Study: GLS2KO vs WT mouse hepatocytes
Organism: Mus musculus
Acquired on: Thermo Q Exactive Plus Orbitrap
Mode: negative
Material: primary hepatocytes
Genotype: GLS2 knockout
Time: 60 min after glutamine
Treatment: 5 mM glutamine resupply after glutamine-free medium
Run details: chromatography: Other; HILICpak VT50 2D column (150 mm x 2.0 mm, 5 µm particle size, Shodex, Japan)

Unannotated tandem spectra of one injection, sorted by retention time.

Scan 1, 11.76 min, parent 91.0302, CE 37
strong (>30%): 91.0301
medium (5-30%): 64.0192 74.9758

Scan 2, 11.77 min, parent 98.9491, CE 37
strong (>30%): 98.9490
weak (<5%): 82.9541

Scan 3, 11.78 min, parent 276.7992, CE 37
strong (>30%): 126.9049 276.7993

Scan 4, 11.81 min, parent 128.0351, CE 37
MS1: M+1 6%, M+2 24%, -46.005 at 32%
strong (>30%): 128.0353
medium (5-30%): 57.6718 78.0421 89.5805 108.2049

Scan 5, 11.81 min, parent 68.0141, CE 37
strong (>30%): 50.0034 68.0142
weak (<5%): 65.9986

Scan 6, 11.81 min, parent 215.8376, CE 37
strong (>30%): 126.9050 215.8377
weak (<5%): 66.3383 69.0910 108.5093

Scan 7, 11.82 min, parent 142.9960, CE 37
strong (>30%): 71.9239 75.0087
medium (5-30%): 65.9994 71.9201 116.0255

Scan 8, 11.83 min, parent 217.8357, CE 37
strong (>30%): 126.9051 217.8361
weak (<5%): 63.0281 73.0381 169.0438

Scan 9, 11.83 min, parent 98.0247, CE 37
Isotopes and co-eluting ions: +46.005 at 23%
strong (>30%): 50.9263 77.9750

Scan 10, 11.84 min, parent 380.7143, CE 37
strong (>30%): 126.9050
medium (5-30%): 380.7146

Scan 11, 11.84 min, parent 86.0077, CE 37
strong (>30%): 86.0077
medium (5-30%): 51.7715 57.5596 59.8430

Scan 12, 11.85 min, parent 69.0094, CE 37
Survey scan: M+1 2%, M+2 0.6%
strong (>30%): 69.0094
medium (5-30%): 51.0066
weak (<5%): 53.3711 54.5016 57.1418

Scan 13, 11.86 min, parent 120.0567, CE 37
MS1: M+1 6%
strong (>30%): 120.0567
weak (<5%): 65.3223 69.5926 89.3053 111.9854

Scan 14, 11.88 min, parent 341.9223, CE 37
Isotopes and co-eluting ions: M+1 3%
strong (>30%): 126.9052
weak (<5%): 72.3573

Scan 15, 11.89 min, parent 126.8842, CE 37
strong (>30%): 126.9052

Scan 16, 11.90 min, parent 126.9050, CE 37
strong (>30%): 126.9051

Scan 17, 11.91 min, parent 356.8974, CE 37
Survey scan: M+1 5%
strong (>30%): 126.9051
medium (5-30%): 71.0949
weak (<5%): 55.5301 56.0945 75.6004 130.9404 175.3958

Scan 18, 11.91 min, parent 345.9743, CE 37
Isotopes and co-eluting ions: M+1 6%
strong (>30%): 100.9461
medium (5-30%): 64.0295 191.0114 194.7695 206.1868 232.1939

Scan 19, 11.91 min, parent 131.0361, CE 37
strong (>30%): 131.0361
medium (5-30%): 87.0452 104.0258

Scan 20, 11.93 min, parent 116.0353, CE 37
strong (>30%): 89.0146
medium (5-30%): 65.0144
weak (<5%): 101.9960

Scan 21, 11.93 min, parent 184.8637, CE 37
strong (>30%): 126.9051 184.8640
weak (<5%): 96.8767 171.9242

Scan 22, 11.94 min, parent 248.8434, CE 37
strong (>30%): 98.9491
medium (5-30%): 126.9052 248.8435
weak (<5%): 112.9856

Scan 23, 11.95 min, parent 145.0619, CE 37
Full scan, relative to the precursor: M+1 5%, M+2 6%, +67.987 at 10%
strong (>30%): 127.0517 145.0620
medium (5-30%): 61.9148 84.0456 109.0407 118.0419 128.0359 141.9776

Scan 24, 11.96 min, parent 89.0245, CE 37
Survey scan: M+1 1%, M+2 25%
strong (>30%): 89.0245
medium (5-30%): 62.4042 72.3433

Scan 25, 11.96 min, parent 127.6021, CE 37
strong (>30%): 126.9052
medium (5-30%): 128.0355

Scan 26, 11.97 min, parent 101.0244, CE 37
strong (>30%): 84.9512

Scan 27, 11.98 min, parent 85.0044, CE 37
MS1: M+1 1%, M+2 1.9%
strong (>30%): 85.0044
medium (5-30%): 57.9933

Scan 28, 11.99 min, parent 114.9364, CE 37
strong (>30%): 114.9362
medium (5-30%): 71.2187
weak (<5%): 73.0406 97.3893

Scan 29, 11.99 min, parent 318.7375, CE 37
strong (>30%): 318.7380
medium (5-30%): 126.9055
weak (<5%): 182.7929 189.8952

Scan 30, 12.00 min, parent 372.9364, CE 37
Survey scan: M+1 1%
strong (>30%): 126.9051
medium (5-30%): 71.1925
